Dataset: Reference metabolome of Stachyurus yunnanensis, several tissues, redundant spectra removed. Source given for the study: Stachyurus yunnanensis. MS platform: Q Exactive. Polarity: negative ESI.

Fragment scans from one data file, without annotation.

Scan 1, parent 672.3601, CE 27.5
       m/z   I(rel) %
---------------------
   61.9883        100
  209.1184          3

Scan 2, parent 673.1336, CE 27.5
       m/z   I(rel) %
---------------------
   59.0138         34
   61.9884        100
   70.9795         34
   78.0141         39
  115.9517         39
  134.9524         38
  145.1895         31
  171.1029         59

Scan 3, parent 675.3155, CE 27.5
       m/z   I(rel) %
---------------------
   55.9336          5
   59.0139          6
   61.9884        100
   77.0113          6
   78.9591         81
   96.9696          9
  106.1214          5
  111.0393          5
  136.8504          5
  152.9959         38
  197.1190         17
  209.1188         35
  210.1211         14
  211.1364         10
  223.1336         15
  227.1296         12
  293.2137         12
  311.2195          7
  363.1202         16
  447.2155          8
  471.3477         10
  487.3459         11

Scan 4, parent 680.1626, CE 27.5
       m/z   I(rel) %
---------------------
   52.5637         68
   61.9883        100
   66.7445         81
  102.3100         78
  103.5666         72
  309.3864         73
  668.6900         88

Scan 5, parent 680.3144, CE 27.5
       m/z   I(rel) %
---------------------
   59.0137          1
   61.9883        100

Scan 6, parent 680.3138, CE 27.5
       m/z   I(rel) %
---------------------
   59.0139          2
   61.9883        100
  487.3465          1
  488.3470          2

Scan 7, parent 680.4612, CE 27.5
       m/z   I(rel) %
---------------------
   61.9884        100

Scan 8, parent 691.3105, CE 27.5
       m/z   I(rel) %
---------------------
   54.0422          5
   59.0138          6
   61.9883         14
   78.9591          5
   80.9169         11
  189.0695          4
  207.1025          7
  209.1184        100
  210.1214          8
  211.1339         14
  225.1143          5
  227.1292          8
  253.0927          5
  343.3513          4
  354.0645          4
  445.2053          6
  655.3307          5
  691.3149         15

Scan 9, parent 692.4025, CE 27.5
       m/z   I(rel) %
---------------------
   59.0138          1
   61.9883          2
   84.0092          4
  168.9266          1
  188.1109          1
  204.0523          3
  327.2175          2
  332.2657          1
  487.3434        100
  488.3459         10
  624.3992          1
  649.3949          2
  692.3981          5

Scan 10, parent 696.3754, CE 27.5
       m/z   I(rel) %
---------------------
   59.0139          2
   61.9883        100

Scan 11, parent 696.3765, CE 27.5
       m/z   I(rel) %
---------------------
   61.9883        100
   69.2082          1

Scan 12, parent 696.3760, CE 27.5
       m/z   I(rel) %
---------------------
   59.0137          2
   61.9883        100

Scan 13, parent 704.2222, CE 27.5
       m/z   I(rel) %
---------------------
   59.0138          5
   61.9883        100
  484.1522          1
  557.1882          1
  558.1920          3
  644.2292          1

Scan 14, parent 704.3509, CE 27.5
       m/z   I(rel) %
---------------------
   61.9884        100

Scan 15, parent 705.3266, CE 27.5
       m/z   I(rel) %
---------------------
   53.0769          4
   59.0138          4
   59.9472          3
   61.9883         87
   71.0138          9
   83.0499          5
  108.9058          3
  195.1395          5
  197.1182          5
  205.1231          5
  209.1185         86
  211.1337          4
  223.1340        100
  227.1286         27
  253.0936          7
  265.0530          3
  445.2097          6
  459.2284         18
  528.1299          4
  539.1308          4
  651.3416          8
  669.3541          5
  705.3270         29

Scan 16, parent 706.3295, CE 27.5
       m/z   I(rel) %
---------------------
   61.9883        100

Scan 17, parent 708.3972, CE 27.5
       m/z   I(rel) %
---------------------
   59.0138          3
   61.9883          4
   84.0091          2
   96.9602          5
  103.0408          2
  125.0245         20
  126.0281          5
  168.1273          1
  169.0145         30
  170.0180          7
  185.8291          1
  204.0517          2
  421.3048          1
  453.3025          3
  485.3253          6
  503.3385        100
  504.3429         11
  605.6822          2
  693.6758          2
  708.3977          5

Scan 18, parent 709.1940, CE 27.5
       m/z   I(rel) %
---------------------
   59.0138          4
   61.9883          3
   82.9542          9
   96.9602         27
  107.0137          7
  123.0089          4
  123.9884          2
  124.0169         15
  125.0247         34
  151.0033          4
  168.0073         17
  169.0145         45
  208.9032          2
  211.0250         54
  212.0299          3
  230.8041          3
  232.1044          2
  271.0461        100
  272.0500          3
  283.0979          4
  311.0930         12
  313.0574          5
  326.1163         10
  331.0666         31
  341.1372          3
  671.2001         25
  673.2125         50
  674.2193          4

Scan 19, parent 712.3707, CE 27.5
       m/z   I(rel) %
---------------------
   61.9884        100
  145.0298          1

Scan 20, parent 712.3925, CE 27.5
       m/z   I(rel) %
---------------------
   61.9884        100
  489.3489          1

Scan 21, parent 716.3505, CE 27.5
       m/z   I(rel) %
---------------------
   61.9884        100
  171.1028          1
  211.1344          1

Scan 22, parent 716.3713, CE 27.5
       m/z   I(rel) %
---------------------
   61.9883        100

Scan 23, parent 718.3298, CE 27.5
       m/z   I(rel) %
---------------------
   61.9883        100

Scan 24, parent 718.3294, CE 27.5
       m/z   I(rel) %
---------------------
   61.9883        100

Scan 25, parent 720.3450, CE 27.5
       m/z   I(rel) %
---------------------
   61.9883        100

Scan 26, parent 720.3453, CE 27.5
       m/z   I(rel) %
---------------------
   61.9883        100

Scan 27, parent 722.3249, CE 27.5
       m/z   I(rel) %
---------------------
   61.9883        100
  169.0146          1
  207.1026          2
  209.1185          1

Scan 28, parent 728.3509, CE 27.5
       m/z   I(rel) %
---------------------
   61.9883        100

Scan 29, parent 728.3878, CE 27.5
       m/z   I(rel) %
---------------------
   59.0139          2
   61.9884        100
  505.3448          1
  506.3483          1

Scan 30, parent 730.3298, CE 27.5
       m/z   I(rel) %
---------------------
   61.9883        100

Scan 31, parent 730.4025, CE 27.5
       m/z   I(rel) %
---------------------
   61.9883        100

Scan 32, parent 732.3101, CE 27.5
       m/z   I(rel) %
---------------------
   61.9883        100
  209.1184          4
  211.1342          3

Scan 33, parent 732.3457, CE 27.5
       m/z   I(rel) %
---------------------
   61.9883        100

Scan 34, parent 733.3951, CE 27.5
       m/z   I(rel) %
---------------------
  207.1037         42
  225.1136         24
  253.2165        100
  509.2290         16
  697.4224         43
  733.3928         18

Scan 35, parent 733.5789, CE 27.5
       m/z   I(rel) %
---------------------
   61.9883          4
  109.0661          4
  111.8672          3
  207.1026         22
  214.1081          3
  225.1138          6
  253.0954          4
  253.2182         19
  429.3464          3
  455.3530        100
  456.3557         15
  461.2048          6
  697.4174         12

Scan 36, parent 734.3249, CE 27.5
       m/z   I(rel) %
---------------------
   61.9883        100

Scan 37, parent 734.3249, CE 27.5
       m/z   I(rel) %
---------------------
   61.9883        100
  197.1191          1
  209.1187          1

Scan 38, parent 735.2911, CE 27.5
       m/z   I(rel) %
---------------------
   59.0139          2
   61.9883        100
   71.0139          7
   73.0295          3
   78.9860          7
   79.9574         14
   80.9652         74
   85.0296          3
   87.0086          4
   94.9810         18
   96.9603          2
   97.0295          2
  101.0245          3
  106.9811          3
  116.9285          4
  122.9761          3
  125.0246          4
  134.9762          5
  148.9918          5
  152.9866          6
  164.9866         12
  206.9974          2
  209.1183          6
  225.0074         22
  300.9989          4
  390.0216          3
  507.1510          2
  735.2899         83

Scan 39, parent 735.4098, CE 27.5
       m/z   I(rel) %
---------------------
   62.0872         22
  140.1308         21
  151.8911         19
  164.8517         21
  255.2328        100
  431.3455         21
  535.2781         24
  699.4311         43

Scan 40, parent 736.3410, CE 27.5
       m/z   I(rel) %
---------------------
   61.9884        100

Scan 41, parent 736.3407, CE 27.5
       m/z   I(rel) %
---------------------
   61.9883        100
  126.9959          1
  209.1187          1

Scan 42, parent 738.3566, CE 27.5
       m/z   I(rel) %
---------------------
   59.0138          1
   61.9883        100

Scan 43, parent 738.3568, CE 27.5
       m/z   I(rel) %
---------------------
   61.9883        100

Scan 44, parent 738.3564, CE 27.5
       m/z   I(rel) %
---------------------
   61.9884        100
  209.1187          1

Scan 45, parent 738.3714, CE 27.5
       m/z   I(rel) %
---------------------
   59.0138          4
   71.0138          2
   96.9601          2
  101.0246          1
  113.0244          4
  161.0452          2
  300.9996          4
  339.6751          1
  489.3225         79
  490.3278          6
  503.3361          1
  527.2974          2
  533.3123        100
  534.3126          7
  547.3297          4
  575.3226         43
  576.3254          3
  605.3304          7
  635.3428          7
  695.3639         41
  696.3683          4
  709.1559          1

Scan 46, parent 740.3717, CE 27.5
       m/z   I(rel) %
---------------------
   61.9884        100

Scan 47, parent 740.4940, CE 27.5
       m/z   I(rel) %
---------------------
   61.9883        100
  679.5040          2
  680.5064          3
  740.4902          1

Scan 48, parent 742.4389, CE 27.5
       m/z   I(rel) %
---------------------
   59.0139          6
   61.9883          4
   71.0139          5
   73.0295          1
   78.9592          3
   83.0504          3
   83.9056          1
   87.0092          1
  101.0246          3
  113.0245          1
  161.0459          2
  171.1043          1
  209.1184         64
  210.1220          3
  227.1293         10
  235.0833          6
  252.9371          1
  253.0931          7
  253.2175        100
  254.2207          7
  255.2338          3
  284.2690          2
  397.1350          2
  421.1404          1
  484.6717          1
  639.0780          1
  644.1166          1
  690.4324          2

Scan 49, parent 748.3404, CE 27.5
       m/z   I(rel) %
---------------------
   61.9884        100
   88.9882          1
  209.1196          1

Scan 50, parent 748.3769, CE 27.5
       m/z   I(rel) %
---------------------
   61.9884        100

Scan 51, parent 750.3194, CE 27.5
       m/z   I(rel) %
---------------------
   61.9883        100
